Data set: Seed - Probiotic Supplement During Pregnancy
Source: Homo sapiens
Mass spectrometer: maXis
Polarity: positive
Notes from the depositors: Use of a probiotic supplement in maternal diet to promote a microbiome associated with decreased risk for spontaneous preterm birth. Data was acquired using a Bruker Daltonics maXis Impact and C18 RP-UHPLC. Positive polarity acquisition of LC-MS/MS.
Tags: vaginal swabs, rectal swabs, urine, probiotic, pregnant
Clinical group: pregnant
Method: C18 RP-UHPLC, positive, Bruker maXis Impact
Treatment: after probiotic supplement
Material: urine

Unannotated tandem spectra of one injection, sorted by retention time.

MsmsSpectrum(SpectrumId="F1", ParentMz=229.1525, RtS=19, peak_list=[(70.0650, 0.158), (84.0801, 0.035), (96.0798, 0.053), (114.0541, 0.094), (114.0907, 0.040), (116.0695, 0.031), (124.0747, 0.051), (126.0907, 0.023), (142.0850, 1.000), (143.0878, 0.063), (170.0793, 0.033), (229.1524, 0.935)])

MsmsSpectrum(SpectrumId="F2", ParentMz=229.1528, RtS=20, peak_list=[(70.0652, 0.201), (84.0807, 0.037), (96.0800, 0.071), (100.0749, 0.024), (114.0541, 0.100), (114.0907, 0.056), (116.0697, 0.031), (124.0749, 0.056), (142.0852, 1.000), (143.0886, 0.061), (170.0802, 0.030), (229.1528, 0.812)])

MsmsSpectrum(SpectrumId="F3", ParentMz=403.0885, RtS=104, peak_list=[(105.0335, 0.129), (147.0448, 0.027), (224.0300, 1.000), (225.0331, 0.101), (295.1041, 0.061), (300.0804, 0.022)])

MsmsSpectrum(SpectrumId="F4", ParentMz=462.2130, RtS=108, peak_list=[(72.0467, 0.028), (133.0666, 0.084), (157.0663, 0.056), (159.0824, 0.061), (160.0843, 0.023), (197.0952, 0.089), (198.1071, 0.022), (199.1125, 1.000), (200.1164, 0.133), (209.0970, 0.060), (211.1081, 0.039), (213.1270, 0.192), (214.1337, 0.038), (225.1264, 0.058), (227.1490, 0.021), (251.1441, 0.448), (252.1471, 0.129), (268.1704, 0.133), (269.1537, 0.299), (270.1576, 0.055), (286.1804, 0.207), (287.1826, 0.061), (462.2135, 0.166)])

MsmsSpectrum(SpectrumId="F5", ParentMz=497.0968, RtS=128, peak_list=[(123.0533, 0.070), (130.0495, 0.088), (152.0313, 0.037), (153.0306, 0.039), (158.0953, 0.064), (163.0038, 0.035), (169.0605, 0.050), (231.1126, 0.068), (232.1189, 0.039), (232.9863, 0.100), (265.0880, 0.033), (270.0734, 0.080), (287.1015, 1.000), (288.1024, 0.137), (309.0816, 0.210)])

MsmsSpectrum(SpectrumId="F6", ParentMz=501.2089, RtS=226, peak_list=[(151.0758, 1.000), (152.0786, 0.112), (175.0751, 0.048), (229.1226, 0.025), (247.1338, 0.292), (248.1366, 0.051), (265.1432, 0.082), (305.1751, 0.032)])

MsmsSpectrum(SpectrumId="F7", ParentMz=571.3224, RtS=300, peak_list=[(111.0803, 0.020), (135.1180, 0.026), (141.0181, 0.035), (147.1179, 0.038), (159.1183, 0.032), (163.1498, 0.020), (179.1470, 0.026), (203.1409, 0.020), (217.1595, 0.027), (255.2142, 0.036), (257.2294, 0.073), (271.2430, 0.084), (272.2452, 0.020), (281.2269, 0.200), (282.2302, 0.069), (299.2376, 1.000), (300.2406, 0.177), (301.2466, 0.024), (317.2486, 0.231), (318.2527, 0.063), (335.2615, 0.027)])

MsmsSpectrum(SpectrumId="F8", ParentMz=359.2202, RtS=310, peak_list=[(79.0556, 0.063), (105.0366, 0.085), (130.0498, 0.051), (359.2205, 1.000)])

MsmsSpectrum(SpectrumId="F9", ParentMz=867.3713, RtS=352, peak_list=[(437.1902, 0.057), (453.1687, 1.000), (454.1735, 0.269), (455.1709, 0.103), (456.1718, 0.036)])

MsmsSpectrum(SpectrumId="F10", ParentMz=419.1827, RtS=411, peak_list=[(146.9820, 0.187), (203.0449, 0.034), (221.0546, 0.085), (285.1052, 0.030), (321.1440, 0.165), (419.1822, 1.000)])

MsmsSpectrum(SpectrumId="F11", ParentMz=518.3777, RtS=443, peak_list=[(517.2919, 0.036), (517.3718, 1.000), (518.3703, 0.293)])

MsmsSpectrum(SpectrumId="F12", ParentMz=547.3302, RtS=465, peak_list=[(263.0455, 0.044), (319.1109, 0.280), (320.1126, 0.066), (375.1723, 1.000), (376.1747, 0.155), (377.1811, 0.027), (393.1848, 0.024), (431.2350, 0.271), (432.2404, 0.067), (487.2945, 0.151), (488.2988, 0.027), (509.2779, 0.128), (510.2731, 0.036)])

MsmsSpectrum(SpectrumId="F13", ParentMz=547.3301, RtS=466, peak_list=[(263.0490, 0.079), (319.1094, 0.304), (320.1142, 0.079), (375.1719, 1.000), (376.1738, 0.282), (377.1822, 0.046), (393.1780, 0.029), (431.2336, 0.322), (432.2371, 0.119), (433.2433, 0.020), (487.2961, 0.116), (488.3030, 0.025), (509.2772, 0.157), (510.2826, 0.028)])

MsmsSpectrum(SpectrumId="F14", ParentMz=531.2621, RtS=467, peak_list=[(320.1147, 0.062), (375.1656, 0.120), (531.2617, 1.000)])

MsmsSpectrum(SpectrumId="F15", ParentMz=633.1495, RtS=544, peak_list=[(356.0676, 0.025), (633.1502, 1.000)])

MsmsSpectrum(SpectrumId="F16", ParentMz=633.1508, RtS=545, peak_list=[(223.0658, 0.005), (226.0453, 0.005), (227.0364, 0.006), (355.0693, 0.010), (356.0712, 0.007), (357.0687, 0.011), (633.1503, 1.000)])

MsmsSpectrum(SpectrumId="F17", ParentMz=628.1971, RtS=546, peak_list=[(223.0632, 0.506), (224.0602, 0.247), (225.0424, 0.384), (266.9990, 0.257), (281.0476, 0.231), (282.0533, 0.128), (285.0075, 0.285), (287.0072, 0.150), (299.0563, 0.455), (300.0616, 0.192), (341.0184, 0.304), (355.0715, 1.000), (356.0704, 0.262), (359.0336, 0.498), (371.1037, 0.128), (625.0400, 0.189)])

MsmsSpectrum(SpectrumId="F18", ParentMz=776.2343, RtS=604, peak_list=[(149.0447, 0.087), (207.0314, 0.042), (223.0645, 0.377), (224.0665, 0.069), (225.0448, 0.073), (239.0964, 0.048), (266.9991, 0.096), (281.0525, 0.258), (282.0522, 0.054), (283.0511, 0.030), (285.0107, 0.164), (286.0095, 0.042), (287.0103, 0.038), (297.0834, 0.084), (299.0627, 0.294), (300.0644, 0.097), (301.0537, 0.041), (341.0194, 0.161), (342.0185, 0.078), (343.0154, 0.039), (355.0711, 1.000), (356.0734, 0.350), (357.0695, 0.223), (358.0687, 0.060), (359.0279, 0.232), (360.0305, 0.130), (361.0268, 0.048), (371.1019, 0.268), (372.1031, 0.128), (373.0979, 0.080), (429.0885, 0.282), (430.0898, 0.086), (431.0893, 0.055), (445.1198, 0.075), (446.1225, 0.031), (503.1138, 0.031)])

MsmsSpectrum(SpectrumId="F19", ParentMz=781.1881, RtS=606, peak_list=[(223.0658, 0.062), (225.0563, 0.041), (281.0551, 0.048), (300.0622, 0.046), (337.1036, 0.037), (343.0153, 0.044), (355.0702, 0.118), (356.0724, 0.092), (357.0679, 0.096), (360.0375, 0.032), (361.0227, 0.036), (362.0286, 0.031), (781.1849, 1.000)])

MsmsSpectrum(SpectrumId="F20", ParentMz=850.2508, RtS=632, peak_list=[(73.0473, 0.039), (147.0658, 0.034), (149.0454, 0.054), (167.0560, 0.032), (221.0838, 0.036), (223.0647, 0.211), (224.0644, 0.049), (225.0465, 0.052), (267.0011, 0.062), (281.0513, 0.166), (282.0540, 0.037), (285.0108, 0.167), (286.0108, 0.036), (297.0824, 0.073), (299.0623, 0.286), (300.0639, 0.071), (301.0599, 0.039), (341.0191, 0.147), (342.0166, 0.057), (355.0710, 1.000), (356.0722, 0.315), (357.0694, 0.187), (358.0705, 0.038), (359.0301, 0.270), (360.0292, 0.084), (361.0277, 0.059), (371.1014, 0.403), (372.1036, 0.147), (373.0964, 0.070), (415.0367, 0.041), (429.0898, 0.235), (430.0881, 0.100), (431.0885, 0.066), (445.1205, 0.124), (446.1201, 0.060), (503.1049, 0.041)])

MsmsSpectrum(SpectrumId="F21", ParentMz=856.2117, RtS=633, peak_list=[(149.0452, 0.091), (223.0655, 0.269), (225.0432, 0.099), (239.0925, 0.093), (281.0535, 0.258), (282.0515, 0.141), (283.0481, 0.192), (285.0099, 0.210), (286.0092, 0.114), (287.0056, 0.188), (288.0078, 0.086), (297.0819, 0.104), (299.0629, 0.475), (300.0631, 0.313), (301.0603, 0.266), (341.0183, 0.201), (342.0140, 0.121), (343.0166, 0.141), (344.0232, 0.092), (355.0727, 1.000), (356.0716, 0.571), (357.0682, 0.825), (358.0691, 0.377), (359.0292, 0.331), (360.0286, 0.203), (361.0251, 0.168), (362.0267, 0.182), (371.1039, 0.164), (372.1050, 0.302), (373.0968, 0.367), (374.1008, 0.106), (429.0878, 0.160), (430.0871, 0.121), (431.0862, 0.216), (432.0873, 0.106), (856.2061, 0.970)])

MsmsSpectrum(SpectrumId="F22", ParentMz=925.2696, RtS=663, peak_list=[(149.0444, 0.046), (167.0553, 0.062), (223.0643, 0.184), (224.0641, 0.044), (225.0426, 0.067), (239.0957, 0.065), (267.0020, 0.061), (281.0508, 0.138), (282.0544, 0.037), (285.0086, 0.118), (297.0820, 0.104), (299.0622, 0.247), (300.0645, 0.078), (301.0606, 0.049), (341.0181, 0.210), (342.0190, 0.045), (343.0171, 0.033), (355.0706, 1.000), (356.0713, 0.392), (357.0704, 0.192), (358.0664, 0.040), (359.0302, 0.275), (360.0282, 0.102), (361.0291, 0.058), (371.1031, 0.390), (372.1012, 0.189), (373.0952, 0.097), (374.0993, 0.032), (415.0375, 0.037), (429.0876, 0.338), (430.0897, 0.131), (431.0883, 0.085), (432.0823, 0.029), (445.1207, 0.154), (446.1201, 0.059), (447.1178, 0.040)])

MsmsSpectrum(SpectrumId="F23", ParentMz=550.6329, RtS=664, peak_list=[(403.7924, 0.046), (550.6265, 1.000)])

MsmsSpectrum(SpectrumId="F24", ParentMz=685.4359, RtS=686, peak_list=[(685.4356, 1.000)])

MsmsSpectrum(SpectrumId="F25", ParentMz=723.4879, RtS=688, peak_list=[(495.2714, 0.105), (496.2707, 0.033), (551.3316, 0.107), (552.3322, 0.045), (607.3904, 0.107), (608.4005, 0.045), (663.4551, 0.083), (664.4626, 0.041), (685.4366, 1.000), (686.4399, 0.289), (687.4438, 0.027)])
